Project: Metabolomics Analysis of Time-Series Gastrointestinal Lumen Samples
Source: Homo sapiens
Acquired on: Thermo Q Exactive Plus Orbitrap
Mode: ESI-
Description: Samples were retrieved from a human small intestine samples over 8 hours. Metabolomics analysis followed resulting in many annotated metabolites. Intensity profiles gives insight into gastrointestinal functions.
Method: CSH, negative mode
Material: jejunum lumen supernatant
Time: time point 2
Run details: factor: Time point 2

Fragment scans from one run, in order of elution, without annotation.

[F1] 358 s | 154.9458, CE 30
mz,intensity
72.991,6
103.071,1
111.988,1
154.946,100

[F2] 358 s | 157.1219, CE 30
mz,intensity
75.007,6
89.023,3
93.052,11
96.975,4
98.938,20
113.925,78
157.122,100

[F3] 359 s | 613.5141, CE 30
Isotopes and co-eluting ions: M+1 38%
mz,intensity
109.010,89
116.889,90
288.081,91
562.579,100

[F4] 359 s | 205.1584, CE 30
mz,intensity
123.021,2
165.127,1
203.190,2
205.159,100

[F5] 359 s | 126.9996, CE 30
mz,intensity
93.982,87
96.372,100
112.233,92

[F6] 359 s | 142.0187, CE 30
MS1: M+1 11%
mz,intensity
80.872,100

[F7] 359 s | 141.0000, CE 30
mz,intensity
94.844,100
122.334,90

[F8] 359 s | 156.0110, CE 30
mz,intensity
78.972,3
79.980,3
92.049,44
156.011,100

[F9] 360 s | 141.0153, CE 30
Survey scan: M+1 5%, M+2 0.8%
mz,intensity
106.006,100
108.858,96

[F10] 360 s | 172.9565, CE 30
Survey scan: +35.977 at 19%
mz,intensity
154.946,100
172.956,21

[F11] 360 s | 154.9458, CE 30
mz,intensity
72.991,3
88.069,2
88.950,2
154.946,100

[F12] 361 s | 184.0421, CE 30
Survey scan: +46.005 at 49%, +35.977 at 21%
mz,intensity
76.968,4
94.979,3
98.102,2
100.054,2
166.031,8
184.042,100

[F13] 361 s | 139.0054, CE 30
mz,intensity
72.369,4
80.715,4
96.958,100
123.017,4
139.006,29

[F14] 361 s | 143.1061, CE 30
mz,intensity
118.144,24
138.167,27
143.106,100

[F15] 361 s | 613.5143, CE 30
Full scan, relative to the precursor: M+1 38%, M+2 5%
mz,intensity
295.280,18
346.756,10
481.301,11
553.529,100

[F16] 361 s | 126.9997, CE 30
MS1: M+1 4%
mz,intensity
79.523,86
95.338,84
104.776,95
110.676,100
123.699,100

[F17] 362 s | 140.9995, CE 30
mz,intensity
72.874,79
84.180,91
96.846,96
100.623,100
125.807,81

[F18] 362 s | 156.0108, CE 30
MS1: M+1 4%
mz,intensity
78.972,2
79.979,4
92.049,49
156.011,100

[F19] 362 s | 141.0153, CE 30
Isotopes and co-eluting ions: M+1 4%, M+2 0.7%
mz,intensity
86.620,100
100.503,96
118.699,93

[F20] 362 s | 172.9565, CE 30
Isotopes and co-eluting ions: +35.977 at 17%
mz,intensity
154.946,100
172.956,20

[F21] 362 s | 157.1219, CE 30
mz,intensity
93.052,5
98.937,17
113.096,4
113.925,53
157.122,100

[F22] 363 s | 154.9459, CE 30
mz,intensity
72.991,3
140.030,2
153.126,2
154.946,100

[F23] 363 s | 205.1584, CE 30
mz,intensity
84.894,2
105.967,1
108.074,1
203.192,2
205.159,100

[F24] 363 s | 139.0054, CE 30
mz,intensity
96.959,100
103.851,5
139.006,25

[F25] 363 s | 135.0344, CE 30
mz,intensity
77.772,99
97.025,91
99.181,100

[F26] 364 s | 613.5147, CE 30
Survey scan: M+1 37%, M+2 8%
mz,intensity
121.775,65
244.933,67
436.333,74
481.302,100

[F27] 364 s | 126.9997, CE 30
mz,intensity
79.921,75
85.056,76
91.978,100

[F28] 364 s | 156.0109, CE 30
mz,intensity
78.972,3
79.979,3
92.049,47
156.011,100

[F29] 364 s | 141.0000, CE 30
mz,intensity
70.087,72
72.979,82
77.951,76
77.956,76
81.951,82
91.062,88
100.943,79
105.047,88
105.077,93
108.088,88
113.898,81
115.018,73
119.065,100
119.131,90
134.165,80

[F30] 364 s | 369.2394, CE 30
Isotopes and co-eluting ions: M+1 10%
mz,intensity
85.420,40
103.900,42
113.060,50
144.304,42
151.204,49
157.609,43
162.257,46
196.346,43
199.459,48
199.476,100
199.884,52

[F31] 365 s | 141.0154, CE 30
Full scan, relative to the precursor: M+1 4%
mz,intensity
79.394,100
97.108,96

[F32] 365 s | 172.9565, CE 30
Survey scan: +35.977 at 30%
mz,intensity
154.946,100
172.956,20

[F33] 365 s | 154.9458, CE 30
mz,intensity
72.992,4
84.687,1
93.992,1
117.799,1
154.946,100

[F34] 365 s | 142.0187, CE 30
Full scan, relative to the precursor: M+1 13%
mz,intensity
83.588,99
87.302,94
91.762,95
122.317,100

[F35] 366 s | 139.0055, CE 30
mz,intensity
79.092,4
96.959,100
106.021,5
139.006,29

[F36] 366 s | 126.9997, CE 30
mz,intensity
75.788,95
87.412,100

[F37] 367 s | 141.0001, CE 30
mz,intensity
76.131,93
82.376,90
115.667,84
136.496,100

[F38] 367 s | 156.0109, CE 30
mz,intensity
78.972,2
79.980,4
92.049,46
156.011,100

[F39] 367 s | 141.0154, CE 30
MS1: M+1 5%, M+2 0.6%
mz,intensity
107.965,90
113.614,100

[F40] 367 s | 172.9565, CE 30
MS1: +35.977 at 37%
mz,intensity
154.946,100
172.956,20

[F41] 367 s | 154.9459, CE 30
mz,intensity
72.991,3
154.946,100

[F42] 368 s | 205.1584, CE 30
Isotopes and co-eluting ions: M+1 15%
mz,intensity
75.537,1
87.693,1
147.683,1
166.513,2
188.591,2
205.159,100

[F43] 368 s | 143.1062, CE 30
mz,intensity
100.666,23
100.788,22
143.107,100

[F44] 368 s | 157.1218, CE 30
mz,intensity
75.007,6
89.023,3
93.052,5
98.938,18
113.925,73
114.933,4
157.122,100

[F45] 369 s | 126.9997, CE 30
mz,intensity
97.493,83
117.405,100
119.855,83

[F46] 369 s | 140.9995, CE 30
mz,intensity
77.011,89
87.606,95
88.987,86
92.775,100

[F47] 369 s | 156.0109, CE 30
mz,intensity
78.972,3
79.979,3
92.049,51
156.011,100

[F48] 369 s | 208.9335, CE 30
mz,intensity
70.936,15
73.986,15
127.000,100
141.016,24
154.946,27
172.956,23
203.182,29

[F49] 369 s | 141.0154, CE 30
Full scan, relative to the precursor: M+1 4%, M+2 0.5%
mz,intensity
75.979,94
85.941,86
92.011,81
95.930,100
99.006,96
108.944,84
127.864,86
129.895,82
130.023,93
131.039,75
131.991,77
136.045,83
137.065,91
137.909,78

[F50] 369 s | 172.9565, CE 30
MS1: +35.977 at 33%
mz,intensity
154.946,100
172.956,20

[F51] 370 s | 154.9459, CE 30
mz,intensity
72.992,5
80.058,1
114.700,1
137.570,1
143.562,1
154.946,100

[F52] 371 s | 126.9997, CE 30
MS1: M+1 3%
mz,intensity
109.504,100

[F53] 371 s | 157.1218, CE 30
mz,intensity
75.007,7
93.052,11
98.938,24
113.095,3
113.105,2
113.925,79
157.122,100

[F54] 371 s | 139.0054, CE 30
mz,intensity
88.559,5
96.959,100
100.520,4
139.005,35

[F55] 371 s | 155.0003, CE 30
mz,intensity
72.888,26
72.991,100
78.080,21
106.031,24
151.036,22

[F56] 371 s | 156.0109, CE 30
mz,intensity
78.972,1
79.979,4
92.049,47
156.011,100

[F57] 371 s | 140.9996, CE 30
mz,intensity
76.693,86
87.629,100
94.033,72
100.062,71
133.887,68

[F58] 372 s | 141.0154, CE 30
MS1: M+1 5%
mz,intensity
141.020,100

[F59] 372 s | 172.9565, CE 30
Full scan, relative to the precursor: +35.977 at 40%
mz,intensity
154.946,100
172.956,20

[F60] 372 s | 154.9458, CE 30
mz,intensity
72.991,3
98.400,1
128.239,1
154.946,100

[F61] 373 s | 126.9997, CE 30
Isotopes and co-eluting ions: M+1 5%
mz,intensity
85.400,79
93.600,76
94.594,80
94.712,100
94.813,85
102.349,99

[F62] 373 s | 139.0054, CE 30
mz,intensity
78.530,6
96.958,100
118.475,5
139.005,12

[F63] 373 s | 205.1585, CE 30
mz,intensity
82.277,1
86.934,1
198.971,2
205.158,100
